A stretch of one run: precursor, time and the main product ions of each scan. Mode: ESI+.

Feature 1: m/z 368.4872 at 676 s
```
MZ 282.3158 INT 100
MZ 326.3419 INT 76
MZ 283.3184 INT 23
MZ 327.3445 INT 14
MZ 328.3436 INT 14
MZ 308.3335 INT 12
MZ 252.8759 INT 11
MZ 312.3288 INT 10
MZ 325.3282 INT 10
MZ 162.9065 INT 9
MZ 329.3431 INT 9
MZ 366.3651 INT 9
MZ 298.3149 INT 8
MZ 366.2318 INT 8
MZ 295.3142 INT 8
MZ 187.0587 INT 8
MZ 245.0559 INT 8
MZ 299.3080 INT 8
MZ 366.1594 INT 8
MZ 309.3312 INT 5
```

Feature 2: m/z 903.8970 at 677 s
```
MZ 226.9511 INT 100
MZ 430.9050 INT 38
MZ 362.9235 INT 18
MZ 566.8896 INT 18
MZ 634.8743 INT 18
MZ 635.8782 INT 15
MZ 158.9630 INT 14
MZ 359.8848 INT 13
MZ 574.9338 INT 13
MZ 294.9368 INT 12
MZ 317.1298 INT 12
MZ 902.1369 INT 12
MZ 295.1980 INT 11
MZ 334.2326 INT 11
MZ 368.1421 INT 11
MZ 469.3286 INT 11
MZ 445.2690 INT 11
MZ 481.3651 INT 11
MZ 575.2702 INT 11
MZ 189.0452 INT 11
MZ 470.3169 INT 11
MZ 620.4159 INT 11
```

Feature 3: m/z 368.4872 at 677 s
```
MZ 282.3133 INT 100
MZ 326.3401 INT 63
MZ 308.3277 INT 26
MZ 327.3448 INT 18
MZ 283.3218 INT 17
MZ 298.3067 INT 16
MZ 252.8763 INT 14
MZ 129.9850 INT 11
MZ 226.9655 INT 10
MZ 325.3297 INT 10
MZ 284.3208 INT 9
MZ 329.1694 INT 9
MZ 233.9646 INT 9
MZ 312.3179 INT 9
MZ 327.2072 INT 9
MZ 137.9485 INT 8
MZ 302.8640 INT 8
MZ 324.3172 INT 8
MZ 328.3589 INT 8
MZ 144.1016 INT 8
MZ 231.0941 INT 8
MZ 351.2805 INT 8
```

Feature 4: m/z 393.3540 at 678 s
```
MZ 226.9504 INT 100
MZ 362.1794 INT 86
MZ 348.1844 INT 58
MZ 390.6792 INT 58
MZ 158.9648 INT 54
MZ 149.0255 INT 51
MZ 353.2674 INT 51
MZ 335.2152 INT 47
MZ 257.1162 INT 46
MZ 325.1850 INT 43
MZ 351.1500 INT 42
MZ 106.0714 INT 41
MZ 237.1162 INT 40
MZ 224.9793 INT 39
MZ 356.2545 INT 37
MZ 294.9315 INT 36
MZ 379.1615 INT 36
MZ 326.9492 INT 35
MZ 254.8685 INT 34
MZ 390.3556 INT 34
```

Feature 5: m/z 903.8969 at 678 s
```
MZ 226.9497 INT 100
MZ 362.9251 INT 44
MZ 702.8633 INT 35
MZ 634.8766 INT 27
MZ 430.9071 INT 18
MZ 469.9319 INT 15
MZ 566.8822 INT 15
MZ 455.3115 INT 14
MZ 281.9343 INT 12
MZ 544.2358 INT 12
MZ 300.9900 INT 12
MZ 389.8722 INT 11
MZ 573.2501 INT 11
MZ 322.8603 INT 11
MZ 855.8691 INT 11
MZ 637.0801 INT 11
MZ 107.0471 INT 11
MZ 158.9808 INT 10
MZ 287.1269 INT 10
MZ 428.8734 INT 10
MZ 239.0998 INT 10
MZ 283.2665 INT 10
```

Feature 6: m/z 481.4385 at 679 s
```
MZ 441.2921 INT 100
MZ 158.9637 INT 32
MZ 243.9375 INT 22
MZ 442.2968 INT 21
MZ 333.2104 INT 20
MZ 144.0776 INT 18
MZ 172.1150 INT 18
MZ 479.5671 INT 18
MZ 479.1096 INT 17
MZ 479.7763 INT 17
MZ 227.1632 INT 16
MZ 226.2493 INT 15
MZ 479.2572 INT 15
MZ 230.9276 INT 14
MZ 327.7842 INT 14
MZ 419.2566 INT 14
MZ 478.3956 INT 14
MZ 140.0811 INT 14
MZ 439.2546 INT 13
MZ 444.9952 INT 13
MZ 403.2131 INT 12
MZ 221.1305 INT 12
```

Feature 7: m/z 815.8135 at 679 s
```
MZ 226.9509 INT 100
MZ 158.9647 INT 52
MZ 455.3125 INT 40
MZ 811.5427 INT 35
MZ 273.1133 INT 34
MZ 554.7725 INT 32
MZ 720.4071 INT 32
MZ 218.9168 INT 31
MZ 252.8740 INT 30
MZ 584.8757 INT 29
MZ 575.3160 INT 28
MZ 745.6575 INT 28
MZ 198.9580 INT 27
MZ 612.1846 INT 27
MZ 812.6194 INT 27
MZ 815.8248 INT 27
MZ 320.8537 INT 27
MZ 502.9005 INT 27
MZ 786.8054 INT 27
MZ 406.9417 INT 26
MZ 678.8965 INT 26
MZ 279.0879 INT 25
```

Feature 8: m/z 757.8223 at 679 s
```
MZ 755.4630 INT 100
MZ 226.9521 INT 79
MZ 647.4440 INT 40
MZ 753.5408 INT 28
MZ 755.6309 INT 27
MZ 556.8038 INT 25
MZ 430.9166 INT 23
MZ 648.4557 INT 23
MZ 186.1884 INT 23
MZ 281.0468 INT 23
MZ 265.9580 INT 22
MZ 375.2848 INT 22
MZ 720.9730 INT 22
MZ 158.9626 INT 22
MZ 216.9222 INT 21
MZ 313.2749 INT 21
MZ 633.9843 INT 21
MZ 669.6087 INT 21
MZ 235.0950 INT 20
MZ 554.2992 INT 20
MZ 309.9449 INT 20
MZ 348.9903 INT 20
```

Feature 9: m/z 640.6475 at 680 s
```
MZ 158.9623 INT 100
MZ 413.2481 INT 57
MZ 469.9355 INT 57
MZ 311.2936 INT 52
MZ 638.6021 INT 48
MZ 638.6805 INT 43
MZ 367.8970 INT 41
MZ 295.9739 INT 40
MZ 108.0788 INT 39
MZ 265.9622 INT 39
MZ 569.2023 INT 38
MZ 414.2504 INT 36
MZ 226.9527 INT 35
MZ 459.2792 INT 35
MZ 469.3425 INT 34
MZ 575.9111 INT 34
MZ 637.4009 INT 34
MZ 482.1678 INT 34
MZ 221.1601 INT 33
MZ 283.2889 INT 33
MZ 312.1207 INT 33
MZ 369.9801 INT 33
```

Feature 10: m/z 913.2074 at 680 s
```
MZ 494.5657 INT 100
MZ 495.5656 INT 36
MZ 226.9509 INT 23
MZ 362.9217 INT 12
MZ 430.9090 INT 11
MZ 456.8432 INT 8
MZ 909.6486 INT 7
MZ 336.9258 INT 6
MZ 480.5470 INT 6
MZ 209.0382 INT 6
MZ 699.3807 INT 6
MZ 280.0861 INT 6
MZ 379.9132 INT 6
MZ 469.3244 INT 6
MZ 609.0426 INT 6
MZ 846.6488 INT 6
MZ 310.9862 INT 6
MZ 638.8386 INT 6
MZ 857.6121 INT 6
MZ 910.4678 INT 6
MZ 352.1161 INT 5
MZ 464.5266 INT 5
```

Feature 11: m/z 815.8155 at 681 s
```
MZ 226.9479 INT 100
MZ 430.9143 INT 69
MZ 446.3227 INT 51
MZ 294.9376 INT 47
MZ 651.8909 INT 43
MZ 438.5169 INT 42
MZ 312.0118 INT 40
MZ 309.1992 INT 39
MZ 217.0864 INT 37
MZ 225.0717 INT 37
MZ 227.2022 INT 37
MZ 463.2510 INT 37
MZ 523.6053 INT 37
MZ 541.8195 INT 37
MZ 581.8815 INT 37
MZ 683.8024 INT 36
MZ 150.1254 INT 36
MZ 210.0464 INT 36
MZ 546.8289 INT 36
MZ 593.3326 INT 36
MZ 189.0852 INT 35
MZ 287.0963 INT 35
```

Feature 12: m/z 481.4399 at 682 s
```
MZ 441.2941 INT 100
MZ 479.2472 INT 30
MZ 415.2735 INT 23
MZ 274.1438 INT 21
MZ 303.1134 INT 19
MZ 317.1400 INT 19
MZ 289.1839 INT 18
MZ 446.7897 INT 18
MZ 459.3009 INT 18
MZ 373.2256 INT 17
MZ 133.0841 INT 17
MZ 243.9425 INT 17
MZ 184.8875 INT 15
MZ 474.2832 INT 15
MZ 312.0050 INT 15
MZ 428.1863 INT 15
MZ 442.3009 INT 15
MZ 226.9518 INT 14
MZ 394.1587 INT 14
MZ 437.2929 INT 14
MZ 158.9633 INT 14
MZ 478.3699 INT 14
```

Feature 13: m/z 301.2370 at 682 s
```
MZ 259.2777 INT 100
MZ 184.8892 INT 88
MZ 258.8997 INT 74
MZ 190.8990 INT 71
MZ 299.1320 INT 69
MZ 285.1409 INT 67
MZ 119.0822 INT 66
MZ 299.2216 INT 66
MZ 299.1817 INT 50
```

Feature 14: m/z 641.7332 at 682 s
```
MZ 639.4072 INT 100
MZ 226.9507 INT 12
MZ 579.1682 INT 10
MZ 599.8848 INT 9
MZ 284.2548 INT 9
MZ 183.0980 INT 9
MZ 639.5056 INT 8
MZ 200.9475 INT 8
MZ 222.9721 INT 8
MZ 255.2244 INT 8
MZ 295.9708 INT 8
MZ 485.2360 INT 8
MZ 371.1595 INT 8
MZ 502.9411 INT 8
MZ 375.1964 INT 8
MZ 461.3032 INT 8
MZ 640.0266 INT 8
MZ 233.1769 INT 7
MZ 420.2313 INT 7
MZ 500.4986 INT 7
MZ 639.3321 INT 7
MZ 287.1437 INT 7
```

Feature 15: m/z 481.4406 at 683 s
```
MZ 441.2962 INT 100
MZ 254.2557 INT 35
MZ 215.1821 INT 33
MZ 226.1208 INT 33
MZ 416.9824 INT 32
MZ 478.2725 INT 31
MZ 399.0010 INT 31
MZ 150.0962 INT 30
MZ 307.9654 INT 30
MZ 441.2130 INT 30
MZ 256.2632 INT 29
MZ 315.1622 INT 28
MZ 315.9964 INT 28
MZ 442.3050 INT 28
MZ 478.5221 INT 28
MZ 256.2939 INT 28
MZ 479.2602 INT 26
MZ 349.1949 INT 26
MZ 440.2856 INT 26
MZ 342.2614 INT 25
MZ 371.1639 INT 25
MZ 436.3363 INT 25
```

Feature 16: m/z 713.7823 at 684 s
```
MZ 711.4290 INT 100
MZ 226.9520 INT 96
MZ 158.9637 INT 60
MZ 352.9009 INT 55
MZ 441.2993 INT 44
MZ 132.9900 INT 44
MZ 672.3461 INT 44
MZ 430.9177 INT 40
MZ 578.7228 INT 40
MZ 345.0834 INT 39
MZ 430.9577 INT 38
MZ 320.8575 INT 36
MZ 655.5950 INT 36
MZ 270.9768 INT 35
MZ 199.0929 INT 35
MZ 362.9217 INT 35
MZ 426.2572 INT 35
MZ 511.9103 INT 34
MZ 629.3137 INT 34
MZ 239.0844 INT 33
MZ 252.8710 INT 33
MZ 311.1268 INT 33
```

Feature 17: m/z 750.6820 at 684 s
```
MZ 709.3790 INT 100
MZ 710.3839 INT 64
MZ 711.3864 INT 48
MZ 747.5756 INT 28
MZ 712.3922 INT 27
MZ 747.8514 INT 19
MZ 748.5792 INT 18
MZ 746.8392 INT 18
MZ 693.3439 INT 14
MZ 189.0885 INT 14
MZ 226.9516 INT 14
MZ 747.6318 INT 10
MZ 747.3869 INT 9
MZ 158.9632 INT 8
MZ 305.0426 INT 8
MZ 454.2231 INT 8
MZ 746.5526 INT 7
MZ 498.8814 INT 7
MZ 421.3701 INT 7
MZ 653.4518 INT 7
MZ 685.4451 INT 7
MZ 194.1043 INT 7
```

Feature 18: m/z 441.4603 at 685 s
```
MZ 438.5086 INT 100
MZ 439.5052 INT 46
MZ 399.2366 INT 14
MZ 439.2407 INT 13
MZ 215.0856 INT 11
MZ 364.2838 INT 9
MZ 315.1558 INT 8
MZ 158.9617 INT 8
MZ 299.1559 INT 8
MZ 406.7049 INT 8
MZ 372.2269 INT 8
MZ 375.2616 INT 8
MZ 301.1381 INT 8
MZ 397.4163 INT 8
MZ 398.2617 INT 8
MZ 438.2332 INT 7
```

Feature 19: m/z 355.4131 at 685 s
```
MZ 187.0528 INT 100
MZ 353.2682 INT 57
MZ 239.0934 INT 53
MZ 295.1597 INT 53
MZ 237.1313 INT 51
MZ 353.3044 INT 49
MZ 226.9541 INT 47
MZ 353.1918 INT 46
MZ 240.0420 INT 43
MZ 353.1628 INT 43
MZ 228.9541 INT 39
```

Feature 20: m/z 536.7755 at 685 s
```
MZ 265.9608 INT 100
MZ 226.9529 INT 79
MZ 232.9883 INT 55
MZ 270.3121 INT 47
MZ 284.2950 INT 47
MZ 354.3712 INT 35
MZ 261.1392 INT 33
MZ 239.2596 INT 32
MZ 284.3281 INT 31
MZ 455.7465 INT 31
MZ 266.3127 INT 30
MZ 381.8004 INT 30
MZ 285.3120 INT 30
MZ 268.2907 INT 29
MZ 534.9030 INT 29
MZ 266.9626 INT 28
MZ 286.3044 INT 28
MZ 492.5471 INT 28
MZ 252.8676 INT 26
MZ 469.3345 INT 26
MZ 494.5359 INT 26
MZ 534.5657 INT 26
```

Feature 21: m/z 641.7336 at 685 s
```
MZ 639.4086 INT 100
MZ 226.9508 INT 13
MZ 324.8438 INT 8
MZ 313.2960 INT 6
MZ 360.1860 INT 6
MZ 473.2866 INT 6
MZ 283.2721 INT 6
MZ 212.0612 INT 5
MZ 221.0772 INT 5
MZ 265.9524 INT 5
MZ 284.2681 INT 5
MZ 570.3021 INT 5
MZ 348.1654 INT 5
MZ 108.0788 INT 5
MZ 301.2037 INT 5
MZ 505.9350 INT 5
MZ 376.1932 INT 5
MZ 553.3157 INT 5
MZ 164.0561 INT 5
MZ 165.0107 INT 5
MZ 197.9768 INT 5
MZ 333.9409 INT 5
```

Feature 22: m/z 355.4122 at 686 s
```
MZ 353.2620 INT 100
MZ 129.9917 INT 89
MZ 211.1292 INT 82
MZ 231.0817 INT 79
MZ 309.1130 INT 79
MZ 353.2080 INT 77
MZ 305.0319 INT 71
MZ 343.2041 INT 69
MZ 213.0301 INT 68
MZ 144.1325 INT 66
MZ 151.0630 INT 66
MZ 218.9187 INT 66
MZ 353.2892 INT 66
MZ 136.1105 INT 65
MZ 217.0739 INT 61
MZ 293.1256 INT 61
MZ 271.1437 INT 60
MZ 216.9195 INT 58
MZ 171.1555 INT 56
MZ 353.3534 INT 56
MZ 226.9453 INT 50
```

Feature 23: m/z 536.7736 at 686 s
```
MZ 469.3283 INT 100
MZ 265.9626 INT 73
MZ 284.2917 INT 67
MZ 534.5670 INT 52
MZ 534.3461 INT 48
MZ 269.3020 INT 43
MZ 533.5674 INT 42
MZ 401.9394 INT 39
MZ 226.9499 INT 34
MZ 533.3596 INT 34
MZ 254.2808 INT 32
MZ 482.2637 INT 31
MZ 529.6372 INT 31
MZ 172.1671 INT 29
MZ 192.8503 INT 29
MZ 533.4128 INT 29
MZ 493.5553 INT 29
MZ 137.0966 INT 27
MZ 508.5432 INT 26
MZ 300.9585 INT 25
MZ 469.4156 INT 25
MZ 503.1056 INT 25
```

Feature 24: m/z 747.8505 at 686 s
```
MZ 709.3795 INT 100
MZ 710.3807 INT 35
MZ 711.3813 INT 33
MZ 745.5543 INT 8
MZ 712.3828 INT 8
MZ 226.9476 INT 7
MZ 694.3376 INT 6
MZ 693.3455 INT 5
MZ 745.8381 INT 4
MZ 747.8568 INT 4
MZ 633.4323 INT 4
MZ 479.2750 INT 4
MZ 692.8755 INT 4
MZ 135.0031 INT 4
MZ 441.3046 INT 3
MZ 583.9230 INT 3
MZ 654.3162 INT 3
MZ 196.0830 INT 3
MZ 475.9547 INT 3
MZ 710.0758 INT 3
MZ 345.0091 INT 3
MZ 472.9056 INT 3
```

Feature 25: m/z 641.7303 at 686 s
```
MZ 639.4081 INT 100
MZ 200.9501 INT 13
MZ 283.2677 INT 12
MZ 215.0943 INT 10
MZ 622.7113 INT 9
MZ 197.9824 INT 9
MZ 360.1973 INT 8
MZ 108.0829 INT 8
MZ 503.2753 INT 8
MZ 89.0582 INT 8
MZ 306.8870 INT 7
MZ 333.9518 INT 7
MZ 571.3265 INT 7
MZ 186.0852 INT 7
MZ 473.1501 INT 7
MZ 488.2954 INT 7
MZ 158.9631 INT 7
MZ 184.0981 INT 7
MZ 402.9453 INT 7
MZ 284.2676 INT 7
MZ 503.4896 INT 7
MZ 637.9434 INT 7
```

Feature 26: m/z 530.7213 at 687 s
```
MZ 226.9502 INT 100
MZ 158.9638 INT 56
MZ 227.9646 INT 22
MZ 527.2933 INT 22
MZ 407.2267 INT 21
MZ 332.1578 INT 21
MZ 185.0849 INT 19
MZ 488.2426 INT 19
MZ 299.2866 INT 18
MZ 353.7982 INT 18
MZ 363.1377 INT 18
MZ 157.9936 INT 18
MZ 282.8201 INT 18
MZ 108.0788 INT 17
MZ 235.1315 INT 17
MZ 377.1565 INT 17
MZ 297.0875 INT 17
MZ 397.1743 INT 17
MZ 129.9826 INT 16
MZ 325.0339 INT 16
MZ 465.2473 INT 16
MZ 482.2681 INT 16
```

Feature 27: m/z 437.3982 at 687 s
```
MZ 434.2716 INT 100
MZ 435.2912 INT 74
MZ 383.0063 INT 69
MZ 252.8786 INT 64
MZ 237.0330 INT 60
MZ 381.1938 INT 59
MZ 435.3977 INT 57
MZ 320.8605 INT 53
MZ 430.7793 INT 53
MZ 431.2916 INT 51
MZ 250.1629 INT 48
MZ 437.3961 INT 48
MZ 367.1870 INT 47
MZ 233.9946 INT 46
MZ 356.1637 INT 46
MZ 434.2265 INT 45
MZ 357.1971 INT 44
MZ 371.1644 INT 44
MZ 415.1024 INT 43
MZ 243.2929 INT 42
MZ 250.9881 INT 42
MZ 265.1966 INT 42
```

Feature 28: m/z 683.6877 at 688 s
```
MZ 614.3420 INT 100
MZ 226.9515 INT 93
MZ 681.5674 INT 83
MZ 679.4634 INT 82
MZ 272.1930 INT 62
MZ 176.0476 INT 55
MZ 294.9338 INT 54
MZ 173.0768 INT 52
MZ 389.0349 INT 49
MZ 229.1165 INT 48
MZ 257.2146 INT 48
MZ 393.2103 INT 48
MZ 624.0721 INT 48
MZ 214.1176 INT 46
MZ 305.1567 INT 46
MZ 579.3874 INT 46
MZ 234.9910 INT 45
MZ 408.9267 INT 45
MZ 618.9279 INT 45
MZ 253.1048 INT 44
MZ 379.9185 INT 44
MZ 436.3854 INT 44
```

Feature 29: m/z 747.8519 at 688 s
```
MZ 709.3790 INT 100
MZ 710.3834 INT 49
MZ 711.3813 INT 39
MZ 712.3864 INT 6
MZ 747.8525 INT 6
MZ 683.4406 INT 6
MZ 694.3464 INT 5
MZ 745.5468 INT 5
MZ 693.3495 INT 5
MZ 390.7598 INT 4
MZ 481.1104 INT 3
MZ 186.8975 INT 3
MZ 216.8810 INT 3
MZ 744.8438 INT 3
MZ 251.0827 INT 3
MZ 200.9494 INT 3
MZ 494.5700 INT 3
MZ 709.4720 INT 3
MZ 710.5170 INT 3
MZ 506.5882 INT 3
MZ 176.1004 INT 3
MZ 226.9487 INT 3
```

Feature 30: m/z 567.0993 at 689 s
```
MZ 227.0043 INT 100
MZ 363.0156 INT 66
MZ 431.0144 INT 64
MZ 295.0103 INT 43
MZ 159.0005 INT 24
MZ 565.4641 INT 16
MZ 266.0267 INT 15
MZ 564.7408 INT 14
MZ 565.5051 INT 13
MZ 499.0177 INT 11
MZ 364.0136 INT 10
MZ 468.2995 INT 8
MZ 565.4229 INT 8
MZ 427.9668 INT 8
MZ 522.6863 INT 7
MZ 159.9988 INT 7
MZ 312.3639 INT 7
MZ 147.1355 INT 6
MZ 431.0831 INT 6
MZ 350.1265 INT 6
MZ 121.1324 INT 6
MZ 293.0367 INT 6
```

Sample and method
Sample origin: Cyanobacteria
MS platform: maXis
Preparation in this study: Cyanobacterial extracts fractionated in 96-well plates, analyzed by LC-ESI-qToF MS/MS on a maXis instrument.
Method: LC-ESI-qToF MS/MS, maXis
Project: Cyanobacteria
Repository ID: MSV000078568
